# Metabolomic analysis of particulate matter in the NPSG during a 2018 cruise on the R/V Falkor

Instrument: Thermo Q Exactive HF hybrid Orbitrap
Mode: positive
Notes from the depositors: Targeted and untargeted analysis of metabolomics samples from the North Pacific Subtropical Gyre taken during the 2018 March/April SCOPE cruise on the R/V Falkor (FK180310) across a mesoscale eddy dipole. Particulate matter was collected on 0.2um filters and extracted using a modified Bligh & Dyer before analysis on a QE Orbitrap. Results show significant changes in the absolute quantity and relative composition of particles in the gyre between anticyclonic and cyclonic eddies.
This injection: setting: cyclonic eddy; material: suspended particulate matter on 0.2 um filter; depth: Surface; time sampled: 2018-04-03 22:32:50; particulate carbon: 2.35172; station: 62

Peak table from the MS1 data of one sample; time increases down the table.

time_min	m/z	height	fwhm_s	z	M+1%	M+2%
6.51	70.066	4.9e4	8	-	-	-
6.52	167.071	1.8e5	141	-	-	-
6.52	114.055	6.4e4	28	-	-	-
6.52	340.197	5.2e4	7	-	-	-
6.54	95.050	1.3e5	142	-	-	-
6.54	177.058	9.3e4	17	-	-	-
6.54	144.085	7.1e4	13	-	-	-
6.57	139.112	2.5e5	178	-	-	-
6.57	98.061	8.6e4	161	-	-	-
6.57	318.155	7.6e4	124	-	-	-
6.60	119.069	5.8e4	18	-	-	-
6.60	83.086	5.8e4	8	-	-	-
6.60	200.128	5.8e4	10	-	-	-
6.60	362.181	5.5e4	7	-	-	-
6.62	279.159	5.1e4	9	-	-	-
6.63	174.113	2.6e5	41	-	-	-
6.63	258.134	1.3e5	153	-	-	-
6.63	163.110	1.3e5	17	-	-	-
6.63	175.036	1.2e5	21	-	-	-
6.63	285.144	1.2e5	17	-	-	-
6.63	171.121	1.0e5	20	-	-	-
6.63	198.113	9.4e4	29	-	-	-
6.63	83.050	7.8e4	136	-	-	-
6.63	281.138	5.5e4	12	-	-	-
6.63	200.092	5.2e4	15	-	-	-
6.65	155.070	2.3e5	86	-	-	-
6.65	196.021	1.4e5	15	-	-	-
6.65	216.107	1.3e5	18	-	-	-
6.65	228.196	1.2e5	155	-	-	-
6.65	261.133	1.0e5	93	-	-	-
6.65	216.123	8.6e4	60	-	-	-
6.65	259.154	7.1e4	46	-	-	-
6.65	295.190	6.9e4	11	-	-	-
6.65	432.260	6.1e4	7	-	-	-
6.65	286.165	5.9e4	26	-	-	-
6.65	140.107	5.7e4	17	-	-	-
6.65	258.170	5.6e4	12	-	-	-
6.65	141.066	5.4e4	6	-	-	-
6.66	135.030	2.7e5	17	-	-	-
6.66	170.089	1.1e5	133	-	-	-
6.66	303.106	5.5e4	6	-	-	-
6.66	167.118	4.9e4	16	-	-	-
6.68	171.102	3.2e5	165	-	-	-
6.68	190.013	2.8e5	21	-	-	-
6.68	176.092	2.4e5	18	-	-	-
6.68	215.065	1.4e5	16	-	-	-
6.68	151.075	1.3e5	150	-	-	-
6.68	128.071	9.0e4	141	-	-	-
6.68	153.041	8.6e4	15	-	-	-
6.68	156.051	8.3e4	14	-	-	-
6.68	193.010	8.1e4	20	-	-	-
6.68	338.181	6.6e4	8	-	-	-
6.68	289.165	6.6e4	36	-	-	-
6.68	354.051	6.4e4	48	-	-	-
6.68	348.238	6.2e4	6	-	-	-
6.68	122.105	6.2e4	7	-	-	-
6.68	331.083	6.2e4	8	-	-	-
6.68	87.056	5.6e4	13	-	-	-
6.68	251.985	5.5e4	13	-	-	-
6.68	344.207	5.3e4	16	-	-	-
6.68	159.065	4.7e4	12	-	-	-
6.70	256.079	1.2e5	13	-	-	-
6.70	110.035	1.1e5	16	-	-	-
6.70	138.028	9.0e4	18	-	-	-
6.70	143.107	6.1e4	23	-	-	-
6.70	159.117	6.1e4	45	-	-	-
6.70	260.186	5.0e4	15	-	-	-
6.71	450.270	6.7e4	33	-	-	-
6.71	354.212	5.7e4	7	-	-	-
6.73	89.060	6.0e4	64	-	-	-
6.74	88.076	3.3e5	145	-	-	-
6.74	223.133	1.4e5	146	-	-	-
6.74	187.097	1.4e5	150	-	-	-
6.74	214.107	9.0e4	123	-	-	-
6.76	244.118	5.9e4	40	-	-	-
6.76	330.191	5.7e4	19	-	-	-
6.76	438.270	5.1e4	4	-	-	-
6.76	288.144	4.7e4	5	-	-	-
6.79	163.033	8.9e4	98	-	-	-
6.79	73.532	6.4e4	11	-	-	-
6.79	136.076	6.1e4	21	-	-	-
6.79	404.228	5.8e4	22	-	-	-
6.80	116.107	2.1e5	168	-	-	-
6.80	131.118	1.7e5	164	-	-	-
6.80	240.123	6.2e4	75	-	-	-
6.82	85.029	9.6e4	41	-	-	-
6.82	127.112	7.4e4	128	-	-	-
6.82	188.092	6.8e4	114	-	-	-
6.82	243.159	5.3e4	8	-	-	-
6.82	300.180	5.1e4	6	-	-	-
6.83	153.102	5.7e4	11	-	-	-
6.83	244.191	5.6e4	6	-	-	-
6.83	88.051	5.4e4	7	-	-	-
6.83	272.186	5.0e4	9	-	-	-
6.83	399.199	4.9e4	6	-	-	-
6.83	273.170	4.9e4	9	-	-	-
6.85	206.139	1.2e5	26	-	-	-
6.85	149.060	5.2e4	13	-	-	-
6.86	168.069	2.7e5	15	-	-	-
6.86	103.956	9.3e4	95	-	-	-
6.86	174.095	6.2e4	9	-	-	-
6.86	182.067	5.9e4	7	-	-	-
6.86	232.191	5.4e4	9	-	-	-
6.86	161.133	5.4e4	13	-	-	-
6.86	448.254	5.0e4	15	-	-	-
6.88	357.099	7.3e4	83	-	-	-
6.88	424.254	6.1e4	15	-	-	-
6.89	168.102	1.8e5	47	-	-	-
6.89	122.032	1.5e5	16	-	-	-
6.89	85.065	8.8e4	152	-	-	-
6.89	434.238	6.3e4	34	-	-	-
6.89	310.310	6.0e4	12	-	-	-
6.89	313.126	4.9e4	9	-	-	-
6.89	338.181	4.8e4	6	-	-	-
6.91	183.113	5.6e4	15	-	-	-
6.92	130.050	2.9e5	21	-	-	-
6.92	98.069	1.1e5	143	-	-	-
6.92	346.186	6.1e4	60	-	-	-
6.92	152.082	6.0e4	31	-	-	-
6.92	103.087	5.4e4	6	-	-	-
6.92	139.087	5.1e4	11	-	-	-
6.92	251.985	4.3e4	8	-	-	-
6.94	244.935	6.2e4	27	-	-	-
6.94	93.041	6.1e4	45	-	-	-
6.94	396.223	6.1e4	44	-	-	-
6.94	368.067	4.9e4	11	-	-	-
6.94	84.045	4.9e4	8	-	-	-
6.96	119.069	6.4e4	51	-	-	-
6.96	84.056	4.3e4	4	-	-	-
6.99	166.072	1.1e5	19	-	-	-
6.99	117.091	5.6e4	14	-	-	-
6.99	87.056	5.2e4	20	-	-	-
6.99	219.989	4.9e4	13	-	-	-
7.00	125.130	6.7e4	14	-	-	-
7.00	113.071	5.3e4	15	-	-	-
7.00	313.996	4.4e4	6	-	-	-
7.00	184.105	4.3e4	6	-	-	-
7.02	228.135	1.6e5	14	-	-	-
7.02	169.050	1.3e5	138	-	-	-
7.02	184.109	9.6e4	13	-	-	-
7.02	137.060	8.0e4	158	-	-	-
7.02	301.126	6.0e4	18	-	-	-
7.02	251.985	5.3e4	5	-	-	-
7.02	221.154	4.9e4	8	-	-	-
7.03	80.132	3.2e5	19	-	-	-
7.03	191.074	2.7e5	18	-	-	-
7.03	86.061	1.4e5	160	-	-	-
7.03	331.175	7.0e4	77	-	-	-
7.03	232.191	4.4e4	7	-	-	-
7.03	336.326	4.2e4	20	-	-	-
7.05	84.081	7.2e4	32	-	-	-
7.08	198.124	2.1e5	16	-	-	-
7.08	154.134	6.0e4	9	-	-	-
7.08	284.927	4.1e4	7	-	-	-
7.09	93.041	5.4e4	7	-	-	-
7.11	149.060	5.1e4	14	-	-	-
7.12	156.102	1.3e5	106	-	-	-
7.12	123.007	7.5e4	80	-	-	-
7.16	101.108	5.3e4	18	-	-	-
7.17	158.154	1.4e5	111	-	-	-
7.17	367.094	1.1e5	108	-	-	-
7.17	183.029	7.3e4	75	-	-	-
7.17	192.102	5.8e4	59	-	-	-
7.17	193.086	5.6e4	5	-	-	-
7.17	106.066	5.6e4	82	-	-	-
7.17	313.044	4.8e4	6	-	-	-
7.17	88.051	4.5e4	11	-	-	-
7.17	107.050	4.1e4	6	-	-	-
7.19	187.144	7.7e4	156	-	-	-
7.19	257.102	6.3e4	65	-	-	-
7.19	299.185	5.2e4	22	-	-	-
7.19	226.144	4.9e4	23	-	-	-
7.19	101.071	4.8e4	15	-	-	-
7.19	258.170	4.4e4	7	-	-	-
7.20	211.080	5.3e4	10	-	-	-
7.20	225.123	5.1e4	20	-	-	-
7.20	315.143	4.7e4	26	-	-	-
7.20	197.008	4.6e4	10	-	-	-
7.20	140.107	4.5e4	16	-	-	-
7.22	154.086	1.3e5	152	-	-	-
7.22	137.133	6.2e4	43	-	-	-
7.22	369.189	6.0e4	13	-	-	-
7.22	300.181	6.0e4	24	-	-	-
7.22	313.126	5.8e4	11	-	-	-
7.22	271.190	5.3e4	6	-	-	-
7.22	450.270	5.0e4	22	-	-	-
7.22	394.207	4.8e4	22	-	-	-
7.22	362.181	4.6e4	12	-	-	-
7.22	112.040	4.5e4	11	-	-	-
7.22	167.118	4.5e4	14	-	-	-
7.22	225.021	4.3e4	14	-	-	-
7.23	188.128	2.2e5	150	-	-	-
7.23	140.038	1.1e5	26	-	-	-
7.23	313.996	8.2e4	15	-	-	-
7.23	141.054	8.0e4	102	-	-	-
7.23	281.138	6.0e4	31	-	-	-
7.23	88.040	5.6e4	89	-	-	-
7.23	140.071	5.4e4	6	-	-	-
7.23	153.102	5.4e4	29	-	-	-
7.23	251.985	5.3e4	7	-	-	-
